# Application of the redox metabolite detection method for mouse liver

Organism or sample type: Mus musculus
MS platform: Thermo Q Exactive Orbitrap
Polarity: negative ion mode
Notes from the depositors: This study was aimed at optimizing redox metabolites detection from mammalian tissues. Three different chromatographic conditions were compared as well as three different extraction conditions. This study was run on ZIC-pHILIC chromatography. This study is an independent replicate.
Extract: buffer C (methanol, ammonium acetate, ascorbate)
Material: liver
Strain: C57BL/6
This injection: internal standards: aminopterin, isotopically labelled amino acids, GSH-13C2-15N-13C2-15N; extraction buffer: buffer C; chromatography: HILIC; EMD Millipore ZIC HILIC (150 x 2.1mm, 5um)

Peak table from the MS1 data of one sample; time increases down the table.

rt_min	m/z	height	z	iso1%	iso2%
9.69	337.042	2.7e4	-	-	-
9.69	544.136	2.3e4	-	-	-
9.69	150.978	2.3e4	-	-	-
9.69	348.024	2.2e4	-	-	-
9.69	308.999	2.1e4	-	-	-
9.69	236.005	2.1e4	-	-	-
9.71	300.040	7.3e4	-	-	-
9.71	319.048	4.6e4	-	-	-
9.71	349.059	3.0e4	-	-	-
9.71	522.088	2.2e4	-	-	-
9.72	175.017	1.8e5	-	-	-
9.72	146.052	7.8e4	-	-	-
9.72	560.083	7.5e4	1	18	-
9.72	175.035	6.9e4	-	-	-
9.72	236.031	5.3e4	-	-	-
9.72	201.021	4.5e4	-	-	-
9.72	154.087	3.7e4	-	-	-
9.72	322.022	3.2e4	-	-	-
9.72	373.040	3.0e4	-	-	-
9.72	199.134	2.7e4	-	-	-
9.72	361.048	2.7e4	-	-	-
9.72	372.087	2.6e4	-	-	-
9.72	279.537	2.2e4	-	-	-
9.72	123.045	2.1e4	-	-	-
9.72	390.982	2.1e4	-	-	-
9.72	244.985	2.0e4	-	-	-
9.74	344.061	3.4e4	-	-	-
9.74	331.047	3.3e4	-	-	-
9.74	423.031	1.0e5	1	15	-
9.74	202.004	8.1e4	-	-	-
9.74	146.040	6.4e4	-	-	-
9.74	208.021	5.1e4	-	-	-
9.74	262.093	5.0e4	-	-	-
9.74	254.016	4.8e4	-	-	-
9.74	112.040	4.0e4	-	-	-
9.74	147.043	3.9e4	-	-	-
9.74	383.084	3.7e4	-	-	-
9.74	294.052	3.1e4	-	-	-
9.74	338.074	2.9e4	-	-	-
9.74	227.129	2.9e4	-	-	-
9.74	126.020	2.6e4	-	-	-
9.74	146.018	2.5e4	-	-	-
9.74	489.143	2.5e4	-	-	-
9.76	320.063	4.9e4	-	-	-
9.76	301.066	3.3e4	-	-	-
9.77	247.094	1.5e5	-	-	-
9.77	218.067	1.0e5	-	-	-
9.77	580.048	8.6e4	-	-	-
9.77	218.031	5.9e4	-	-	-
9.77	390.081	5.8e4	-	-	-
9.77	351.094	5.4e4	-	-	-
9.77	103.999	4.2e4	-	-	-
9.77	90.028	4.0e4	-	-	-
9.77	397.116	3.0e4	-	-	-
9.79	154.012	5.8e4	-	-	-
9.79	220.065	4.6e4	-	-	-
9.79	142.051	3.4e4	-	-	-
9.79	248.518	3.3e4	-	-	-
9.79	329.113	3.3e4	-	-	-
9.79	241.145	3.1e4	-	-	-
9.79	123.009	3.0e4	-	-	-
9.79	94.993	3.0e4	-	-	-
9.79	141.019	2.5e4	-	-	-
9.81	500.073	2.8e4	-	-	-
9.82	110.025	1.8e5	-	-	-
9.82	224.024	1.3e5	-	-	-
9.82	156.030	1.3e5	-	-	-
9.82	386.064	9.4e4	-	-	-
9.82	498.044	8.3e4	1	16	-
9.82	340.042	6.5e4	-	-	-
9.82	99.045	3.5e4	-	-	-
9.82	468.034	3.3e4	-	-	-
9.82	156.943	2.9e4	-	-	-
9.82	340.204	2.9e4	-	-	-
9.82	305.213	2.8e4	-	-	-
9.82	318.060	2.7e4	-	-	-
9.82	154.028	2.4e4	-	-	-
9.82	362.024	2.4e4	-	-	-
9.82	305.119	2.4e4	-	-	-
9.82	108.046	2.1e4	-	-	-
9.82	114.936	2.0e4	-	-	-
9.84	286.094	2.9e4	-	-	-
9.84	160.062	1.6e5	-	-	-
9.84	478.091	1.5e5	1	19	-
9.84	278.529	1.1e5	-	-	-
9.84	137.041	5.9e4	-	-	-
9.84	168.043	5.9e4	-	-	-
9.84	114.020	4.2e4	-	-	-
9.84	280.036	3.7e4	-	-	-
9.84	326.026	3.7e4	-	-	-
9.84	318.004	3.5e4	-	-	-
9.84	752.066	3.4e4	-	-	-
9.84	369.021	3.3e4	-	-	-
9.84	125.900	3.3e4	-	-	-
9.84	343.092	3.3e4	-	-	-
9.84	301.966	3.2e4	-	-	-
9.84	317.029	2.9e4	-	-	-
9.84	187.061	2.1e4	-	-	-
9.86	560.070	1.1e5	-	-	-
9.86	272.955	4.8e4	-	-	-
9.87	170.998	1.5e5	-	-	-
9.87	122.985	1.3e5	-	-	-
9.87	174.089	1.0e5	-	-	-
9.87	304.044	9.6e4	-	-	-
9.87	212.963	9.0e4	-	-	-
9.87	367.065	5.7e4	-	-	-
9.87	397.131	5.1e4	-	-	-
9.87	376.055	4.8e4	-	-	-
9.87	116.960	3.6e4	-	-	-
9.87	136.033	3.6e4	-	-	-
9.87	166.044	2.9e4	-	-	-
9.87	326.962	2.5e4	-	-	-
9.87	355.025	2.2e4	-	-	-
9.87	559.121	2.1e4	-	-	-
9.87	211.134	2.1e4	-	-	-
9.89	371.084	1.5e5	-	-	-
9.89	611.148	9.2e4	-	-	-
9.89	332.063	8.9e4	-	-	-
9.89	300.040	8.2e4	-	-	-
9.89	296.022	5.9e4	-	-	-
9.89	335.044	5.9e4	-	-	-
9.89	522.088	5.8e4	-	-	-
9.89	349.059	4.2e4	-	-	-
9.89	307.115	3.9e4	-	-	-
9.89	305.069	2.6e4	-	-	-
9.89	298.024	2.5e4	-	-	-
9.89	250.093	2.3e4	-	-	-
9.89	374.042	1.7e5	-	-	-
9.89	395.065	1.6e5	1	13	-
9.89	393.049	1.5e5	-	-	-
9.89	152.012	8.6e4	-	-	-
9.89	408.060	6.8e4	-	-	-
9.89	130.087	6.7e4	-	-	-
9.89	169.034	6.0e4	-	-	-
9.89	378.073	5.0e4	-	-	-
9.89	394.068	4.8e4	-	-	-
9.89	189.004	4.7e4	-	-	-
9.89	116.983	4.6e4	-	-	-
9.89	390.049	4.4e4	-	-	-
9.89	397.080	4.1e4	-	-	-
9.89	199.098	4.0e4	-	-	-
9.89	282.029	3.5e4	-	-	-
9.89	205.961	3.5e4	-	-	-
9.89	274.057	3.4e4	-	-	-
9.89	93.001	3.2e4	-	-	-
9.89	362.042	2.9e4	-	-	-
9.89	193.992	2.8e4	-	-	-
9.89	159.103	2.6e4	-	-	-
9.89	213.143	2.5e4	-	-	-
9.89	197.003	2.2e4	-	-	-
9.89	163.040	2.2e4	-	-	-
9.89	93.019	2.1e4	-	-	-
9.92	248.984	1.8e5	-	-	-
9.92	526.087	1.5e5	1	10	-
9.92	131.083	1.2e5	-	-	-
9.92	331.126	6.6e4	-	-	-
9.92	548.069	6.1e4	-	-	-
9.92	343.042	4.9e4	-	-	-
9.92	720.086	4.6e4	-	-	-
9.92	95.962	4.4e4	-	-	-
9.92	518.070	4.0e4	-	-	-
9.92	250.973	3.8e4	-	-	-
9.92	513.123	3.7e4	-	-	-
9.92	226.049	3.3e4	-	-	-
9.92	343.038	2.9e4	-	-	-
9.92	366.006	2.8e4	-	-	-
9.92	179.989	2.5e4	-	-	-
9.92	476.129	2.2e4	-	-	-
9.92	546.100	2.1e4	-	-	-
9.94	698.104	5.7e4	-	-	-
9.94	304.115	1.4e5	-	-	-
9.94	184.961	1.2e5	-	-	-
9.94	366.966	8.0e4	-	-	-
9.94	152.996	6.8e4	-	-	-
9.94	472.063	5.8e4	-	-	-
9.94	141.092	5.3e4	-	-	-
9.94	558.999	4.6e4	-	-	-
9.94	233.191	3.6e4	-	-	-
9.94	497.198	3.2e4	-	-	-
9.94	214.971	3.0e4	-	-	-
9.94	227.129	2.7e4	-	-	-
9.94	239.140	2.5e4	-	-	-
9.94	351.071	2.4e4	-	-	-
9.94	303.049	2.2e4	-	-	-
9.94	294.180	2.2e4	-	-	-
9.94	387.015	2.1e4	-	-	-
9.96	382.048	8.4e4	-	-	-
9.96	384.977	4.7e4	-	-	-
9.96	274.980	4.1e4	-	-	-
9.96	538.979	4.0e4	-	-	-
9.96	380.967	3.4e4	-	-	-
9.96	437.162	2.5e4	-	-	-
9.97	226.964	1.2e5	-	-	-
9.97	371.020	1.2e5	-	-	-
9.97	425.039	9.1e4	-	-	-
9.97	515.034	8.5e4	-	-	-
9.97	216.135	6.9e4	-	-	-
9.97	351.007	5.6e4	-	-	-
9.97	709.033	5.3e4	-	-	-
9.97	423.009	4.8e4	-	-	-
